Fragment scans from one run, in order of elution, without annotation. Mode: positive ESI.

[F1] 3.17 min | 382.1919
# m/z	RA
87.0468	12.0
207.0944	10.6
211.0948	9.4
227.0561	9.1
247.1726	8.8
248.1366	9.1
267.1115	11.7
269.1045	8.5
299.1280	10.3
301.0781	16.1
311.1797	9.4
316.1250	12.0
320.9988	9.7
326.0464	11.4
327.8769	11.4
331.2094	9.4
340.1220	13.8
340.9000	7.0
343.3316	8.8
371.1859	2.9
372.7048	10.0
379.6753	2.9
380.1909	11.1
382.1888	100.0

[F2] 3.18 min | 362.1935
# m/z	RA
89.0587	5.6
133.0851	2.8
161.0587	5.2
177.1118	4.0
191.1401	3.7
206.0854	4.0
239.0022	2.6
245.0262	2.2
248.9834	2.5
253.1431	3.1
274.0471	5.1
277.0878	4.1
302.1628	3.7
307.0084	4.6
315.9059	3.8
320.1657	3.9
337.2050	2.6
339.1179	6.6
359.6891	4.1
359.8891	2.4
360.1891	5.3
360.6836	5.6
362.1911	100.0

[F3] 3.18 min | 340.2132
# m/z	RA
89.0577	100.0
91.0783	25.6
102.0680	40.6
124.0812	48.1
133.0905	100.0
135.1165	30.8
136.9164	27.1
155.0976	33.8
164.1018	48.9
168.0746	30.1
168.1107	49.6
175.0980	29.3
177.1116	49.6
178.1164	28.6
187.1194	30.8
205.0844	36.8
221.1345	39.1
223.9293	18.0
228.0313	29.3
243.1463	24.1
263.0510	30.8
267.0498	33.1
287.1661	30.8
288.2152	27.8
293.1183	22.6
293.1762	24.1
299.1832	25.6
300.1713	35.3
316.0969	39.8
320.0945	42.8
323.1870	25.6
326.1579	30.1
331.1878	36.8
332.0498	24.8

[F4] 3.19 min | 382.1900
# m/z	RA
86.0606	41.6
123.0796	35.6
139.0752	34.6
161.0966	18.8
165.0586	50.5
195.1090	44.6
195.2007	8.9
208.0458	33.7
210.2000	15.8
211.1613	22.8
218.0106	40.6
218.9513	24.8
218.9866	32.7
219.2163	21.8
230.9326	44.6
243.0408	38.6
245.0666	20.8
248.1352	31.7
249.1434	34.6
251.1157	37.6
263.0832	10.9
264.1521	54.4
293.0196	47.5
297.1227	37.6
302.9170	26.7
305.0808	44.6
311.1903	11.9
317.9205	29.7
332.2238	19.8
347.1677	36.6
348.0873	5.9
382.1873	100.0

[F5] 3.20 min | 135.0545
# m/z	RA
122.4140	32.0
135.0531	100.0

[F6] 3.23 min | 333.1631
# m/z	RA
81.0685	63.1
113.0584	64.6
135.1185	60.0
161.0609	67.7
166.0871	55.4
181.2083	61.5
190.1256	73.9
211.0655	61.5
232.0245	49.2
236.0621	64.6
245.0692	44.6
250.1587	83.1
251.0773	50.8
254.0579	72.3
256.0622	69.2
258.1094	80.0
263.0988	100.0
271.0553	43.1
276.9879	72.3
291.8897	55.4
301.1776	93.9
305.7197	97.0
316.0785	38.5
317.9837	75.4
324.1524	50.8
326.1033	44.6
331.2196	66.2
331.6541	63.1

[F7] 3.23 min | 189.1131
# m/z	RA
93.0696	35.1
97.0670	40.3
97.0984	27.6
97.1121	50.0
98.1044	29.1
107.0808	35.8
117.0669	32.1
125.0929	68.7
137.9583	41.8
158.0312	30.6
171.1004	88.8
182.9850	27.6
189.1137	100.0

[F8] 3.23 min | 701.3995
# m/z	RA
137.0535	19.3
226.9958	18.4
333.1227	21.1
338.8388	11.7
343.0926	19.7
346.1301	16.1
434.0717	23.8
434.8843	2.7
458.2717	11.2
459.1705	12.1
462.1458	14.8
475.7293	9.4
486.1360	15.2
487.2768	24.2
488.5156	4.9
506.7049	22.0
525.1629	11.7
551.3794	17.5
551.9353	21.5
567.3201	13.5
594.0275	18.4
594.9053	12.6
610.0973	18.4
640.8293	14.8
643.3391	12.1
659.1439	6.3
665.7062	20.6
668.9276	14.4
680.2610	16.6
696.6572	13.0
697.8493	16.6
698.2487	13.5
701.3906	100.0

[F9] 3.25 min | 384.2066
# m/z	RA
133.0922	5.5
151.0960	6.9
155.0701	4.9
177.1141	6.2
188.1107	5.4
195.0531	4.5
198.1150	7.6
205.0385	4.2
209.0565	5.5
210.1449	5.0
222.1794	3.6
233.0801	6.4
243.1180	5.2
245.0747	7.6
254.1500	5.1
261.1733	3.1
273.0532	3.7
273.3195	7.2
279.0840	6.1
295.1952	5.6
307.9215	7.6
311.0951	9.9
341.9838	3.9
347.1856	5.1
367.1196	4.5
367.2416	3.7
382.2019	5.5
384.2038	100.0

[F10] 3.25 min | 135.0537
# m/z	RA
78.7590	34.6
135.0513	100.0

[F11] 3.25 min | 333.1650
# m/z	RA
123.1142	12.0
124.1208	9.4
144.0727	13.7
166.0846	14.6
173.0013	9.4
189.1049	14.3
190.1224	15.2
201.0116	14.0
202.1056	13.2
216.1232	14.0
217.1009	15.2
218.9598	15.5
223.0905	13.2
232.0216	6.7
236.0744	18.7
238.1201	16.4
242.0647	16.4
245.0911	11.4
250.1581	19.0
263.0731	10.2
265.1125	9.1
266.9779	14.3
267.0494	11.1
270.1852	12.0
276.9318	21.4
308.0647	9.1
331.6507	8.2
333.1610	100.0

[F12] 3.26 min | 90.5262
# m/z	RA
79.0172	22.5
88.0215	100.0
88.0778	9.3
88.5244	28.4

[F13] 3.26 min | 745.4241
# m/z	RA
107.0521	5.2
120.0816	4.7
149.0543	5.4
149.1077	1.6
185.9267	4.7
275.1144	4.3
303.1415	3.1
307.7820	3.5
319.2477	1.7
389.7587	3.5
441.1532	2.4
449.2186	3.1
520.9693	3.5
532.0634	2.2
539.5259	5.5
557.1014	4.5
567.3015	2.7
572.8860	5.2
577.7853	3.3
591.9114	6.3
600.5656	4.7
613.2211	2.6
627.7813	2.0
669.9675	4.3
676.4747	2.5
680.3029	1.8
689.7089	1.9
700.0266	2.0
701.6535	3.6
703.5144	4.8
712.2402	4.0
742.3285	2.5
742.3881	2.9
743.4016	2.6
745.4183	100.0

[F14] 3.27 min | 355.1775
# m/z	RA
90.0618	2.7
163.0510	3.2
177.1248	3.0
188.1053	3.9
199.1213	2.4
210.1161	2.2
211.1697	2.4
219.1041	3.8
223.1024	3.3
238.1233	3.2
239.1279	2.2
260.1330	2.5
282.0256	2.1
294.2290	2.8
299.2653	2.2
313.2000	2.2
315.1177	2.8
315.2378	2.2
326.1712	3.5
326.6714	3.7
332.9778	2.5
338.8757	2.4
344.6667	2.1
352.6640	6.6
352.8639	3.4
353.1659	5.4
355.1753	100.0

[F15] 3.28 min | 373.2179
# m/z	RA
131.0735	26.0
133.0882	55.9
144.0751	47.4
166.0912	55.9
175.0925	33.1
175.1109	31.2
177.1124	100.0
191.1206	3.9
210.1183	34.4
212.8725	38.3
219.1306	34.4
220.0501	17.5
232.1247	35.7
237.0993	18.2
263.1248	13.0
287.1421	31.8
295.8620	26.0
298.6738	31.2
303.1866	25.3
313.1824	20.1
327.1244	26.0
327.1999	22.7
328.1576	26.6
329.1924	27.9
337.1936	9.1
349.1563	31.8
354.9966	27.9
355.0529	24.0
371.1834	37.0
371.3082	28.6
373.2208	32.5

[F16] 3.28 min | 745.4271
# m/z	RA
107.9657	14.2
115.0380	16.2
252.1344	11.3
340.9144	14.2
407.0984	7.8
411.1010	12.0
419.2179	10.7
426.1158	12.6
430.0579	11.7
448.3423	22.3
513.7180	9.1
537.7812	10.0
600.3951	11.3
618.9971	5.5
628.2600	18.4
639.9189	13.6
662.4625	9.7
664.7168	10.0
665.0193	8.4
667.4527	15.9
668.8613	13.9
684.6103	14.2
686.6830	9.1
702.4969	9.4
707.9846	9.1
722.0831	4.9
738.3080	5.8
742.4859	5.2
743.2448	10.0
745.4232	100.0

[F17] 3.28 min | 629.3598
# m/z	RA
113.0564	29.8
128.9531	29.1
147.0459	100.0
180.0057	22.7
189.0913	28.4
191.0755	53.2
192.0703	48.2
193.0805	27.7
203.1179	29.8
229.8667	46.1
235.0965	26.2
235.1221	23.4
236.0928	28.4
237.0901	33.3
279.1206	33.3
279.1572	32.6
305.1458	28.4
323.1758	38.3
340.1913	22.0
343.4161	30.5
368.8748	22.7
380.8540	22.0
383.8953	20.6
389.8217	31.2
403.0794	31.9
409.2360	36.9
431.0855	24.1
455.2329	29.8
457.2721	23.4
480.8754	20.6
484.0119	24.1
515.2202	29.8
523.2736	32.6
549.0799	26.2
603.7869	24.1
627.3593	19.2

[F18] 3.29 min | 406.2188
# m/z	RA
89.0624	3.9
117.0929	3.3
151.0936	2.5
169.8816	3.1
178.1268	3.8
187.0267	3.8
188.1081	5.5
196.0629	2.4
210.1133	3.2
213.1600	4.4
239.0450	4.1
239.1526	2.1
275.1113	2.3
277.1008	4.1
323.2403	2.4
339.2222	3.6
345.9270	3.1
355.0042	4.6
365.1903	2.2
382.1593	2.4
395.2332	2.3
396.2249	5.0
403.2073	2.3
403.7187	4.8
404.2005	4.8
404.2299	3.4
406.2156	100.0

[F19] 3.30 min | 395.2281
# m/z	RA
87.0486	35.4
89.0609	59.1
133.0863	76.2
144.0776	45.7
166.0914	32.9
166.1282	31.1
167.0961	24.4
177.1090	25.6
181.0426	33.5
183.0014	25.6
188.1034	69.5
189.0312	23.2
189.1023	30.5
199.0259	24.4
200.1301	26.8
210.1191	100.0
232.1313	39.6
239.1588	18.3
254.1383	30.5
261.1349	29.3
265.1671	28.1
280.2216	25.0
282.9115	26.8
299.6853	32.9
309.1899	31.1
346.3969	23.2
351.1922	20.7
351.7142	28.1
354.8881	18.9
369.8725	28.1
371.1473	21.9
372.1902	30.5
374.1535	34.2
395.2274	57.9

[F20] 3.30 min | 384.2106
# m/z	RA
89.0576	20.5
91.0706	38.5
97.9863	18.0
98.8565	24.2
102.0719	41.0
121.0425	31.1
133.0891	100.0
134.0895	29.2
146.0947	20.5
155.0999	33.5
164.1042	24.8
173.1112	26.1
175.1110	27.3
177.1073	26.1
177.1381	40.4
199.1254	28.0
221.0840	26.7
221.1348	34.2
224.0719	34.2
233.0742	23.6
244.9854	32.3
279.8821	26.1
298.0693	33.5
298.8733	20.5
311.1935	29.2
338.3506	24.2
343.1508	36.0
354.1445	37.9
362.2242	37.3
363.6524	29.2
364.1838	25.5
367.2036	18.0
380.0549	21.7
381.6812	39.1
382.1982	25.5
384.2082	59.6

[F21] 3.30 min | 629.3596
# m/z	RA
77.0056	52.7
103.0205	41.1
121.0316	41.1
133.0860	27.7
143.9320	42.8
145.0626	35.7
146.0875	33.0
147.0457	72.3
148.0469	82.1
165.0303	31.2
177.1169	32.2
191.0761	100.0
209.0796	52.7
223.0252	44.7
235.0965	41.1
236.1051	30.3
241.0942	36.6
279.1173	28.6
309.1864	36.6
323.1482	42.0
354.8394	47.3
372.7698	38.4
429.3942	51.8
441.2161	33.0
469.1891	33.0
483.8414	50.0
512.1056	30.3
540.3627	33.9
542.2830	36.6
544.8008	29.5
545.7064	29.5
550.7964	31.2
550.9365	33.0
554.7570	42.0
589.7750	34.8
627.3701	33.0

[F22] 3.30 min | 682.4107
# m/z	RA
113.0606	21.6
117.0886	14.4
145.0676	52.9
147.0489	100.0
148.0459	15.4
149.0422	15.4
165.0559	26.4
176.0439	15.9
177.1116	17.8
189.0910	19.2
191.0750	20.7
192.0814	21.2
283.9025	13.0
289.1104	26.9
316.1708	17.3
352.8677	13.0
356.0392	19.2
371.0937	13.5
372.2363	14.4
407.1988	18.8
411.1898	15.4
508.5606	13.5
517.1498	27.9
574.7825	22.1
577.5084	13.5
594.2027	20.2
601.5362	15.9
628.2302	14.4
629.3632	22.6
630.3723	14.9
631.4397	14.9
639.2250	21.6
662.1351	15.4
669.3478	48.6
670.3643	26.9
682.4016	39.9

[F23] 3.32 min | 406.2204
# m/z	RA
82.9435	3.3
89.0568	5.0
89.0699	4.6
118.0742	3.6
155.0727	5.6
166.0975	4.3
177.1143	5.9
181.1069	4.9
185.9431	6.1
197.0416	3.9
207.0485	4.1
233.0925	4.3
239.0881	3.2
254.0488	6.0
286.1254	3.7
296.8380	5.3
319.8168	5.1
323.0759	4.4
333.2466	3.6
359.2590	3.5
368.4511	5.7
374.1806	4.6
383.1671	4.8
391.2329	4.3
395.2248	4.1
395.7249	4.4
396.2964	3.7
396.3993	5.3
403.7553	5.7
404.2058	6.3
406.2175	100.0

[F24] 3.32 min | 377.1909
# m/z	RA
89.0568	7.6
90.9758	6.2
151.0693	8.5
158.9629	9.3
167.0036	10.7
188.1000	9.7
195.0978	7.6
217.0981	8.0
223.7893	5.0
235.0856	6.6
258.0747	4.7
260.1228	9.2
261.0675	5.0
264.0549	9.3
266.8514	9.9
283.2562	9.0
300.1331	4.2
309.2040	8.0
309.8583	6.9
311.1901	5.5
314.6732	7.1
315.1779	4.3
348.1785	10.4
348.6959	8.0
356.9368	7.1
357.1323	6.9
362.1448	6.1
375.1006	5.5
377.1882	100.0

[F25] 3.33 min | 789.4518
# m/z	RA
107.9657	63.9
205.0501	42.6
341.7892	100.0
360.1832	62.3
364.8143	63.9
390.9379	55.7
429.9592	68.8
447.0255	54.1
470.0815	80.3
503.7239	41.0
580.4709	73.7
597.7522	45.9
599.0172	88.5
606.9190	54.1
624.1196	42.6
628.6493	67.2
629.1181	83.6
643.3754	60.6
654.9745	47.5
660.6878	52.4
660.9690	36.1
664.7223	86.9
684.9438	54.1
698.5125	50.8
741.1266	67.2
743.8038	96.7
745.3831	47.5
758.8171	75.4
784.1335	57.4
785.4317	67.2
786.3795	62.3
786.4241	77.1
786.4632	55.7
787.5512	44.2
787.5958	81.9
787.6907	86.9

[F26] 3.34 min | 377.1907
# m/z	RA
89.0624	6.8
121.0273	7.6
141.1633	7.4
159.0833	3.4
188.1109	11.4
233.0742	5.8
249.1432	9.0
260.1428	11.0
261.1542	6.4
269.1272	5.0
276.2043	9.8
286.9266	5.2
313.2107	8.6
324.0991	12.0
350.2946	8.6
354.2253	7.0
374.6858	11.6
375.1836	6.8
377.1858	100.0

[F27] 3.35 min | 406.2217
# m/z	RA
89.0588	37.7
102.0638	35.1
115.0829	24.5
133.0848	39.1
156.1047	48.3
175.0899	37.7
177.1179	57.6
189.0312	32.4
195.1227	27.8
199.1252	41.7
205.1327	23.8
214.1164	33.8
221.1427	33.8
224.0630	34.4
226.1459	23.8
243.1543	70.2
250.9988	26.5
255.1181	28.5
260.1043	30.5
283.1658	25.2
288.1609	24.5
301.1504	32.4
304.2543	28.5
319.8701	25.2
341.4031	23.8
345.1544	33.8
365.3690	28.5
374.9272	25.2
376.1696	57.6
376.7356	27.1
377.1680	27.8
383.6967	33.1
385.1678	30.5
385.6744	25.8
404.2704	33.8
406.2190	100.0

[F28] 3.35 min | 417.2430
# m/z	RA
89.0579	30.2
131.0872	28.3
133.0831	36.5
134.0918	26.4
144.0800	74.2
158.9604	26.4
163.8928	34.6
166.0908	100.0
177.1169	32.1
188.1054	32.1
210.1142	29.6
219.1160	30.2
232.1228	29.6
233.0767	55.3
233.1167	25.8
243.1553	40.9
254.1406	22.6
255.0800	32.7
255.1404	32.1
276.1515	28.9
287.1760	27.7
288.0023	37.7
289.0394	27.7
307.0081	23.3
311.1024	23.9
329.3260	25.8
368.1151	27.7
391.2053	27.7
396.1836	25.1
397.1599	36.5
398.2228	24.5
403.8066	36.5
406.2563	23.9
415.0423	23.3
415.2044	25.1
417.2456	30.2

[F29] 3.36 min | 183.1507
# m/z	RA
97.9659	9.9
106.9658	9.6
123.0068	11.5
125.9893	11.3
141.9585	6.1
143.9918	5.8
148.9841	6.3
153.0609	3.0
155.9682	5.4
156.1384	100.0
157.1409	21.8
157.1627	9.6
159.9711	13.3
162.0066	5.1
170.0192	2.4
181.1017	6.5
183.1510	78.9

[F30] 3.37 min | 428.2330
# m/z	RA
108.0712	10.1
157.1353	8.3
160.9855	9.5
166.0951	12.7
167.0757	8.1
199.1244	8.8
210.1119	9.4
219.1132	9.9
221.1434	7.3
254.1472	8.4
255.0612	7.7
267.0986	7.5
283.1728	7.2
286.8494	7.3
290.1668	10.3
291.0551	9.2
306.1621	9.7
331.0322	8.3
345.8756	7.3
351.8489	11.2
358.9766	13.8
362.2965	7.5
369.0166	7.5
373.2005	9.9
379.2493	7.0
398.1756	8.6
399.2042	10.3
407.1848	11.4
414.1882	7.9
417.2357	10.6
425.2259	9.4
425.2874	9.5
426.2221	17.2
426.2765	8.6
426.7119	8.4
428.2318	100.0

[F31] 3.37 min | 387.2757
# m/z	RA
144.9911	11.3
178.1210	8.0
178.2173	6.0
179.1214	14.0
179.1930	3.0
180.1634	8.8
181.0562	12.4
184.1010	10.2
203.9865	4.7
205.0880	24.2
205.1316	100.0
205.2098	4.9
206.1345	24.5
207.8422	6.0
225.1124	9.9
242.9292	10.2
263.1413	8.0
273.1589	8.2
276.8893	8.0
289.0803	10.2
317.1975	5.5
346.0754	6.6
349.9228	12.9
363.2360	8.0
367.2117	8.5
385.1567	10.4

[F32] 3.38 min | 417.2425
# m/z	RA
89.0606	49.0
131.0658	31.6
133.0847	58.7
144.0780	68.4
145.0798	34.8
166.0900	100.0
169.0895	28.4
173.0800	31.0
175.0296	18.1
175.0954	31.0
177.1102	38.7
188.1056	38.7
189.8636	22.6
199.1216	36.1
210.1279	32.3
217.0895	23.9
229.0686	24.5
232.1266	26.4
233.0784	74.9
234.0809	26.4
239.1436	25.8
254.1394	40.0
276.1583	35.5
281.3050	25.8
295.8590	19.4
305.1677	27.7
313.2040	25.2
332.8766	29.7
353.8514	23.9
357.0875	20.6
368.9020	19.4
380.2570	23.2
395.7307	27.7
397.0097	26.4
400.2499	21.3
417.2397	41.3

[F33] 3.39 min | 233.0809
# m/z	RA
147.8333	7.1
163.1124	9.5
163.9797	7.1
190.9588	7.1
200.1108	12.2
205.9029	4.9
206.1398	11.5
227.9504	6.0
233.0798	100.0

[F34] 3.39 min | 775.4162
# m/z	RA
80.9470	5.2
147.0485	2.8
235.0890	4.6
240.0921	4.6
250.9867	4.1
334.0645	5.2
341.1307	3.7
499.3197	4.0
516.2918	5.0
523.5614	5.4
563.5951	3.1
581.3059	3.8
603.3875	4.9
611.0231	3.5
638.8793	4.0
639.3671	5.1
659.1459	5.4
663.8571	3.1
670.9476	3.5
679.4333	4.6
689.2511	3.6
715.3665	2.9
717.1815	3.1
719.4150	4.1
723.5177	2.9
745.2540	10.3
745.6069	9.1
747.6612	3.9
756.8746	3.3
758.4268	4.8
763.4219	5.2
763.5703	3.7
766.0178	6.0
771.4670	3.3
772.4670	4.4
775.4108	100.0

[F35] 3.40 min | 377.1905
# m/z	RA
89.0625	39.8
122.0602	41.5
133.0858	36.6
139.0777	47.1
144.0779	49.6
147.0509	43.1
155.1012	100.0
167.8351	29.3
174.0733	50.4
177.1111	47.1
183.1067	39.8
191.0715	44.7
195.0842	26.0
199.1245	34.2
204.0946	46.3
205.1160	34.2
210.1137	38.2
221.1346	39.8
228.0945	28.5
228.1156	40.6
231.1082	43.9
249.1437	57.7
261.1225	44.7
264.1620	44.7
276.9424	35.8
287.1461	35.0
306.8588	35.0
312.8770	28.5
321.1846	30.9
343.2178	27.6
345.9758	34.2
353.6721	37.4
359.2106	43.1
370.2214	46.3
375.1436	30.9
377.1853	70.8

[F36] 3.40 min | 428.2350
# m/z	RA
89.0631	41.0
124.0790	46.8
127.0386	25.9
133.0943	36.7
137.0562	36.7
155.1002	33.8
156.1000	23.0
164.1054	26.6
178.0767	20.1
200.1277	25.2
205.1273	34.5
213.9917	25.2
231.9646	28.1
237.1182	31.7
257.0027	22.3
277.0847	15.8
283.1731	26.6
356.0775	45.3
360.1649	31.7
374.0581	24.5
378.2201	21.6
392.1034	21.6
398.1805	74.1
398.6715	35.3
399.8286	26.6
400.0593	46.0
401.1859	17.3
407.1675	25.2
425.3042	30.2
425.7185	25.9
425.7514	28.1
426.2275	24.5
428.2317	100.0

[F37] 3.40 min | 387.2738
# m/z	RA
89.0100	25.8
130.1146	16.3
143.0793	4.3
153.0905	20.6
164.8774	19.7
178.1156	22.3
185.1605	15.0
188.1030	18.0
196.1384	18.5
204.9593	6.4
204.9792	13.7
205.1332	100.0
206.1255	18.5
206.1741	4.3
209.1059	14.2
218.0989	20.6
276.9358	15.5
285.1041	15.0
305.1401	19.7
331.1880	12.4
347.1680	18.0
348.1396	22.7
371.0523	20.6
372.1449	8.6
383.3741	22.7
385.1451	18.0
385.1868	12.4

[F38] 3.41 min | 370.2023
# m/z	RA
80.0529	27.7
89.0568	28.9
117.0607	30.8
117.0865	27.1
124.0811	34.0
125.0912	34.6
133.0838	59.1
134.0873	36.5
145.0687	30.8
146.0732	30.8
146.0924	64.8
147.0484	53.5
155.1013	37.7
177.1112	42.8
182.0691	31.4
191.0770	100.0
194.0991	37.1
199.1215	29.6
201.9973	29.6
205.1357	25.8
235.1010	23.9
238.1194	51.6
250.0358	30.2
256.1168	25.8
260.1398	59.8
261.1223	24.5
268.0550	27.7
281.0515	23.9
281.1782	35.2
283.1727	25.8
294.7686	25.1
326.1758	32.1
333.1705	25.1
348.0242	24.5
349.1233	30.8
350.2093	25.8

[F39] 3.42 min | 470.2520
# m/z	RA
86.0108	29.4
86.0946	24.6
89.0612	19.9
102.0539	18.5
175.0822	24.6
197.1004	28.4
199.0904	26.5
200.0909	21.8
205.9911	24.2
207.0802	25.1
215.1276	19.9
219.2192	17.5
244.1428	18.5
248.1461	21.8
265.1551	20.4
316.1640	27.0
317.0345	18.0
321.2377	25.1
323.2299	18.0
357.1325	20.8
366.1681	20.8
367.1392	18.5
399.4505	28.9
400.1623	18.5
407.3878	24.6
410.0779	22.3
410.6862	19.0
439.4761	20.8
441.5174	26.5
444.8502	18.0
451.2054	26.1
454.8644	26.5
455.2208	24.6
455.2842	20.4
464.2441	19.9
470.2483	100.0

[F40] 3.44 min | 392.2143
# m/z	RA
80.0529	39.3
87.0449	55.6
102.0638	46.1
103.0185	80.3
109.0451	49.6
113.0247	38.5
115.0360	39.3
115.0744	41.0
145.0700	41.9
148.0508	43.6
162.0900	57.3
173.0723	41.0
177.1121	59.0
181.0854	41.0
183.1117	54.7
189.0956	99.1
191.0712	39.3
204.0943	52.1
216.1026	100.0
217.1010	55.6
233.0772	42.7
238.1232	43.6
239.1250	46.1
239.1680	51.3
255.9161	37.6
260.1312	83.7
268.1395	39.3
277.1525	66.7
280.1218	37.6
282.1511	51.3
283.1424	38.5
312.1416	37.6
331.1730	38.5
339.1871	36.7
366.2630	50.4
370.1939	36.7

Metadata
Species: Homo sapiens
MS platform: maXis
Material: hand skin swab
Method: C18 reverse phase, ESI positive, maXis
Extract: ethanol-water (1:1)
Clinical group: healthy
Title: Trace detection of skin molecules on objects Volunteers 1-11 MS/MS Data
